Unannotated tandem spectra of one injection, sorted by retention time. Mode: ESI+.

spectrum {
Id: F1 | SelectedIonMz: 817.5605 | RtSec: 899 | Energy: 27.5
Peak	peak_mz	Height
1	645.4865	3
2	184.0732	100
3	146.9817	4
4	86.0964	6
}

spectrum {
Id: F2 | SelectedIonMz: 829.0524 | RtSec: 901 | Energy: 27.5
Peak	peak_mz	Height
1	770.4828	6
2	769.4812	8
3	646.4881	38
4	645.4845	77
5	624.5045	3
6	623.5029	5
7	489.2401	5
8	337.2737	7
9	184.0732	6
10	146.9816	100
11	95.0853	4
12	93.0699	3
13	86.0964	47
14	81.0699	3
}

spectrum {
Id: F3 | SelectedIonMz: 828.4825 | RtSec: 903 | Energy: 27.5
Peak	peak_mz	Height
1	769.4752	11
2	646.4860	3
3	645.4844	100
4	623.5018	10
5	489.2352	6
6	465.2378	2
7	337.2729	9
8	203.1792	2
9	184.0735	6
10	164.9925	2
11	146.9816	90
12	95.0855	3
13	86.0964	40
14	81.0700	4
15	71.0731	2
16	67.0544	3
}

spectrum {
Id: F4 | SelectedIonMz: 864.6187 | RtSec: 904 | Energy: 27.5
Peak	peak_mz	Height
1	184.0732	100
2	86.0963	5
}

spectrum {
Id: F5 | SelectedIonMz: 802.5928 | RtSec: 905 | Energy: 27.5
Peak	peak_mz	Height
1	743.4650	10
2	620.4665	5
3	619.4689	88
4	597.4866	8
5	487.2233	2
6	313.2730	9
7	184.0732	100
8	146.9816	70
9	109.1012	2
10	95.0854	2
11	86.0964	34
12	81.0698	2
}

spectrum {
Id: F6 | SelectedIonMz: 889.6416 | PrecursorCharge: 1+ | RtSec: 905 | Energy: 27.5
Peak	peak_mz	Height
1	862.1013	2
2	801.7032	2
3	647.5037	32
4	514.3344	2
5	473.1970	11
6	184.0735	22
7	121.1012	2
8	109.1006	2
9	102.1277	100
10	95.0852	3
11	93.0698	2
12	91.0542	3
13	81.0698	4
14	67.0545	4
}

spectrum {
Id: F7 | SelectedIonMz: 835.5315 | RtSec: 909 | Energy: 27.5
Peak	peak_mz	Height
1	186.0775	15
2	185.0767	28
3	184.0731	100
4	86.0963	5
}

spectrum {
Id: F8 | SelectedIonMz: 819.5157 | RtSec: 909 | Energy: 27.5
Peak	peak_mz	Height
1	185.0766	10
2	184.0731	100
3	86.0964	5
}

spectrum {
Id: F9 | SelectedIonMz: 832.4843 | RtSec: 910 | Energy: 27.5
Peak	peak_mz	Height
1	184.0732	100
2	86.0964	4
}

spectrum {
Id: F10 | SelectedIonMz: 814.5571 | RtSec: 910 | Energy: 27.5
Peak	peak_mz	Height
1	625.5179	18
2	339.2887	5
3	279.2686	2
4	207.9978	21
5	184.0731	100
6	121.1011	3
7	120.9660	7
8	95.0854	5
9	93.0697	3
10	91.0542	3
11	86.0964	4
12	83.0853	2
13	81.0698	5
14	79.0542	3
15	71.0855	2
16	69.0699	3
17	67.0543	3
18	57.0701	2
}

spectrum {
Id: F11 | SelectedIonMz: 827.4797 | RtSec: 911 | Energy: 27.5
Peak	peak_mz	Height
1	645.4830	7
2	644.4705	2
3	474.2015	3
4	473.1989	3
5	185.0770	8
6	184.0732	100
7	179.9820	21
8	161.9717	3
9	146.9814	6
10	136.9397	4
11	86.0964	6
}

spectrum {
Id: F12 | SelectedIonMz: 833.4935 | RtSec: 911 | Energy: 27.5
Peak	peak_mz	Height
1	185.0766	9
2	184.0731	100
3	86.0963	4
}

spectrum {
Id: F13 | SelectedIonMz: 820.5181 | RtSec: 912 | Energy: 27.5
Peak	peak_mz	Height
1	195.0027	5
2	186.0777	5
3	185.0768	16
4	184.0731	100
5	162.9555	18
6	116.0707	4
7	86.0964	12
}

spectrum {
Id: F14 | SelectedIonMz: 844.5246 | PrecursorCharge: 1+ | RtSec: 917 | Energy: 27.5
Peak	peak_mz	Height
1	785.4568	3
2	661.5198	3
3	207.9979	12
4	185.0768	2
5	184.0731	100
6	162.9555	31
7	146.9814	3
8	95.0855	2
9	86.0963	27
}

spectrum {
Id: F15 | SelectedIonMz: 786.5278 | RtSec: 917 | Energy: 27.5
Peak	peak_mz	Height
1	601.5180	10
2	187.0810	7
3	186.0775	35
4	185.0767	35
5	184.0732	100
6	95.0854	2
7	86.0964	4
8	81.0700	2
}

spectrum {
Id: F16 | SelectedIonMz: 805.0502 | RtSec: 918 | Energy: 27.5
Peak	peak_mz	Height
1	746.4843	4
2	745.4786	6
3	622.4877	21
4	621.4844	42
5	600.5081	5
6	599.5031	14
7	465.2380	5
8	263.2367	2
9	184.0731	30
10	164.9919	3
11	146.9816	100
12	123.1165	2
13	109.1011	2
14	95.0856	5
15	86.0964	38
16	81.0699	4
17	67.0543	3
}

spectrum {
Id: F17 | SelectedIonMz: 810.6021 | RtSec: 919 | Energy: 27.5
Peak	peak_mz	Height
1	669.4840	24
2	647.5026	5
3	625.5150	3
4	339.2891	5
5	186.0777	4
6	185.0768	5
7	184.0732	100
8	164.0081	20
9	120.9660	14
10	95.0856	3
11	86.0964	5
12	81.0699	3
13	67.0545	3
}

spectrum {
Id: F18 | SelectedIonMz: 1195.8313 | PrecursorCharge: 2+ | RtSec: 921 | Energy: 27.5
Peak	peak_mz	Height
1	2072.2461	7
2	1110.9613	7
3	1049.2472	8
4	857.6757	8
5	805.5580	8
6	804.5425	28
7	745.4756	22
8	712.9985	7
9	622.4843	25
10	621.4848	96
11	599.5034	13
12	544.8407	7
13	462.4854	6
14	441.0296	7
15	391.3605	7
16	260.4089	6
17	244.3853	6
18	184.0736	51
19	146.9816	100
20	91.8085	11
21	86.0964	36
22	81.0704	6
}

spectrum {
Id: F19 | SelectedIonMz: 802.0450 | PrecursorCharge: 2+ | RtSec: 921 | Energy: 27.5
Peak	peak_mz	Height
1	1331.5425	5
2	1152.2125	5
3	1151.0425	5
4	1140.3661	5
5	820.5070	6
6	743.4613	13
7	619.4691	69
8	599.4963	6
9	521.3021	4
10	503.3307	31
11	502.3285	100
12	443.2520	7
13	431.4190	4
14	362.1743	4
15	184.0732	79
16	155.0697	4
17	146.9819	23
18	91.8125	6
19	91.8074	8
20	86.0964	52
21	81.0698	6
22	67.0544	5
}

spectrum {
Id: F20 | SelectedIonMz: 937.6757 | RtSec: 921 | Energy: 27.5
Peak	peak_mz	Height
1	184.0731	100
}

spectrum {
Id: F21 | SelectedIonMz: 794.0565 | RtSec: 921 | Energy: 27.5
Peak	peak_mz	Height
1	622.4843	4
2	621.4838	8
3	502.3281	3
4	385.2737	3
5	185.0767	8
6	184.0731	100
7	162.9552	5
8	146.9816	16
9	95.0854	2
10	93.0697	2
11	86.0963	12
12	81.0697	4
13	72.0443	3
14	67.0543	2
}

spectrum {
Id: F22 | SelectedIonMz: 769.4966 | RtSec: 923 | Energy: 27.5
Peak	peak_mz	Height
1	575.5032	2
2	195.0027	20
3	185.0767	11
4	184.0732	100
5	86.0964	4
}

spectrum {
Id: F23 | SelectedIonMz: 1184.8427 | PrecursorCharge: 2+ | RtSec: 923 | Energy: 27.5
Peak	peak_mz	Height
1	2051.3965	3
2	1990.7567	4
3	745.4745	4
4	621.4797	10
5	599.5057	3
6	295.2783	3
7	184.0732	100
8	146.9820	9
9	98.4826	2
10	86.0963	12
11	79.4704	2
12	60.5930	3
13	50.0019	2
}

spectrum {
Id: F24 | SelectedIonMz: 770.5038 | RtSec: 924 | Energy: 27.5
Peak	peak_mz	Height
1	598.4894	3
2	576.5048	4
3	196.0064	4
4	195.0028	47
5	186.0775	8
6	185.0768	23
7	184.0732	100
8	86.0963	4
}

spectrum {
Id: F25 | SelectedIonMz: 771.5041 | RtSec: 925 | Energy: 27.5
Peak	peak_mz	Height
1	599.4903	5
2	577.5081	5
3	197.0075	7
4	196.0065	11
5	195.0028	74
6	186.0776	17
7	185.0768	27
8	184.0731	100
9	86.0963	2
}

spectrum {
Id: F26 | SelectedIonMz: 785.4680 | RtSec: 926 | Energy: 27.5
Peak	peak_mz	Height
1	186.0775	16
2	185.0766	29
3	184.0731	100
4	86.0963	4
}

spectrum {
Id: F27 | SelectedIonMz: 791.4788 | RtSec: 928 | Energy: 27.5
Peak	peak_mz	Height
1	791.4789	9
2	608.4725	4
3	602.5214	12
4	601.5159	3
5	216.9847	2
6	198.9742	24
7	185.0768	10
8	184.0732	100
9	146.9816	6
10	121.1011	2
11	95.0856	4
12	86.0964	6
13	81.0699	4
14	67.0545	3
}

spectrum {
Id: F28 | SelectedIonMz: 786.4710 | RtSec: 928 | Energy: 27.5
Peak	peak_mz	Height
1	601.5175	4
2	210.9767	3
3	187.0809	6
4	186.0775	32
5	185.0768	35
6	184.0732	100
7	86.0964	5
}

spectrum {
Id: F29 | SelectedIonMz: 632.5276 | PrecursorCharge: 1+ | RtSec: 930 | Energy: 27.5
Peak	peak_mz	Height
1	102.1277	100
2	60.0810	3
}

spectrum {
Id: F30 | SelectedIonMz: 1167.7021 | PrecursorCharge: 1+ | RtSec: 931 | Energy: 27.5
Peak	peak_mz	Height
1	649.0394	4
2	419.9914	3
3	359.1002	4
4	261.1258	100
5	243.1151	4
6	227.8053	4
7	197.0801	5
8	184.0964	14
9	184.0740	5
10	162.8040	3
11	153.1950	3
12	142.0860	4
}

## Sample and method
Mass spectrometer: Thermo Q Exactive Orbitrap
Study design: Heart lipidomics of wild type and CHCHD10 S55L heterozygous knock-in mice fed a control or high fat diet from in utero until 75 days. The study tests how high fat diet alters the heart lipid profile in mutant versus wild type mice.
Run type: pooled QC
Method: positive mode
This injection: sample source: Heart; chromatography: Reversed phase; Imtakt Cadenza CD-C18 (150 x 2.1mm, 3um); genotype: WT
Data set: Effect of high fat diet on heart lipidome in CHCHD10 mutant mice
